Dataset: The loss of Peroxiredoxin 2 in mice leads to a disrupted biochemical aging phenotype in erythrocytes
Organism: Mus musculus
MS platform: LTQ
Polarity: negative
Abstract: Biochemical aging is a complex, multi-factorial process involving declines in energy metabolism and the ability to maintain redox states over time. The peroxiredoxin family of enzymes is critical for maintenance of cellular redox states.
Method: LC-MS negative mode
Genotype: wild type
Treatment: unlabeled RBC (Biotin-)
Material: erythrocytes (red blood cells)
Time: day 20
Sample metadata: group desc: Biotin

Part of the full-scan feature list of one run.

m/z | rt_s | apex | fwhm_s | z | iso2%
649.2 | 41 | 2.1e4 | 3 | - | -
535.5 | 41 | 2.1e4 | 2 | - | -
416.8 | 41 | 2.1e4 | 2 | - | -
240.9 | 41 | 2.1e4 | 2 | - | -
587.7 | 41 | 2.0e4 | 2 | - | -
624.4 | 41 | 2.0e4 | 3 | - | -
342.6 | 41 | 2.0e4 | 2 | - | -
458.6 | 41 | 2.0e4 | 3 | - | -
426.8 | 41 | 2.0e4 | 2 | - | -
579.9 | 41 | 1.9e4 | 3 | - | -
607.5 | 41 | 1.9e4 | 4 | - | -
620.2 | 41 | 1.9e4 | 3 | - | -
461.5 | 41 | 1.8e4 | 3 | - | -
599.6 | 41 | 1.8e4 | 6 | - | -
484.8 | 41 | 1.7e4 | 4 | - | -
503.6 | 41 | 1.7e4 | 2 | - | -
548.6 | 41 | 1.7e4 | 3 | - | -
420.7 | 41 | 1.7e4 | 2 | - | -
498.7 | 41 | 1.7e4 | 4 | - | -
402.0 | 41 | 1.7e4 | 2 | - | -
343.9 | 41 | 1.6e4 | 1 | - | -
541.8 | 41 | 1.6e4 | 5 | 1 | -
640.4 | 41 | 1.6e4 | 3 | - | -
386.6 | 41 | 1.6e4 | 2 | - | -
418.5 | 41 | 1.6e4 | 2 | - | -
427.8 | 41 | 1.5e4 | 3 | - | -
479.5 | 41 | 1.5e4 | 4 | - | -
406.7 | 41 | 1.5e4 | 4 | - | -
286.7 | 41 | 1.4e4 | 1 | - | -
781.6 | 41 | 1.4e4 | 4 | - | -
592.7 | 41 | 1.3e4 | 5 | - | -
320.7 | 41 | 1.3e4 | 4 | - | -
145.0 | 41 | 5.1e5 | 5 | - | -
244.8 | 41 | 2.5e5 | 4 | - | -
228.8 | 41 | 2.0e5 | 4 | - | -
305.1 | 41 | 1.3e5 | 2 | - | -
344.6 | 41 | 1.0e5 | 2 | - | -
350.6 | 41 | 1.0e5 | 2 | 1 | -
366.6 | 41 | 7.9e4 | 3 | 1 | 29
266.8 | 41 | 7.7e4 | 2 | - | -
125.1 | 41 | 7.5e4 | 2 | 1 | -
306.0 | 41 | 5.1e4 | 2 | - | -
250.8 | 41 | 5.1e4 | 4 | - | -
472.5 | 41 | 4.8e4 | 2 | 1 | -
434.6 | 41 | 4.7e4 | 2 | 1 | -
466.5 | 41 | 4.5e4 | 2 | - | -
449.9 | 41 | 4.1e4 | 2 | - | -
129.1 | 41 | 4.1e4 | 4 | - | -
334.6 | 41 | 4.0e4 | 2 | 1 | -
456.7 | 41 | 3.5e4 | 4 | - | -
366.0 | 41 | 3.2e4 | 2 | - | -
488.6 | 41 | 3.0e4 | 2 | 1 | -
127.1 | 41 | 2.9e4 | 2 | - | -
459.7 | 41 | 2.8e4 | 4 | - | -
404.6 | 41 | 2.8e4 | 2 | 1 | -
282.7 | 41 | 2.8e4 | 4 | - | -
550.5 | 41 | 2.7e4 | 2 | - | -
588.4 | 41 | 2.7e4 | 2 | - | -
554.9 | 41 | 2.7e4 | 3 | - | -
440.6 | 41 | 2.7e4 | 2 | - | -
495.6 | 41 | 2.6e4 | 3 | - | -
388.9 | 41 | 2.6e4 | 3 | - | -
382.7 | 41 | 2.6e4 | 3 | - | -
508.5 | 41 | 2.5e4 | 2 | - | -
549.8 | 41 | 2.5e4 | 2 | - | -
551.7 | 41 | 2.4e4 | 3 | - | -
572.6 | 41 | 2.3e4 | 3 | - | -
490.7 | 41 | 2.3e4 | 3 | - | -
516.7 | 41 | 2.3e4 | 6 | - | -
444.4 | 41 | 2.3e4 | 3 | - | -
530.5 | 41 | 2.2e4 | 1 | - | -
487.7 | 41 | 2.2e4 | 3 | - | -
512.6 | 41 | 2.1e4 | 5 | - | -
478.6 | 41 | 2.1e4 | 4 | - | -
638.2 | 41 | 2.0e4 | 2 | - | -
621.3 | 41 | 2.0e4 | 4 | - | -
519.8 | 41 | 2.0e4 | 4 | - | -
613.4 | 41 | 2.0e4 | 2 | - | -
448.7 | 41 | 2.0e4 | 2 | - | -
481.7 | 41 | 2.0e4 | 3 | - | -
540.4 | 41 | 2.0e4 | 3 | - | -
602.6 | 41 | 2.0e4 | 2 | - | -
471.8 | 41 | 2.0e4 | 4 | - | -
388.0 | 41 | 2.0e4 | 4 | - | -
485.8 | 41 | 2.0e4 | 5 | - | -
439.6 | 41 | 1.9e4 | 2 | - | -
382.1 | 41 | 1.9e4 | 5 | - | -
520.5 | 41 | 1.9e4 | 2 | 1 | -
522.7 | 41 | 1.9e4 | 3 | - | -
458.2 | 41 | 1.9e4 | 2 | - | -
451.6 | 41 | 1.9e4 | 2 | - | -
509.7 | 41 | 1.9e4 | 3 | - | -
591.9 | 41 | 1.8e4 | 5 | - | -
288.9 | 41 | 1.8e4 | 2 | - | -
538.5 | 41 | 1.8e4 | 1 | - | -
547.5 | 41 | 1.8e4 | 3 | - | -
665.3 | 41 | 1.8e4 | 3 | 1 | -
603.6 | 41 | 1.8e4 | 4 | - | -
534.0 | 41 | 1.7e4 | 4 | - | -
664.3 | 41 | 1.7e4 | 2 | - | -
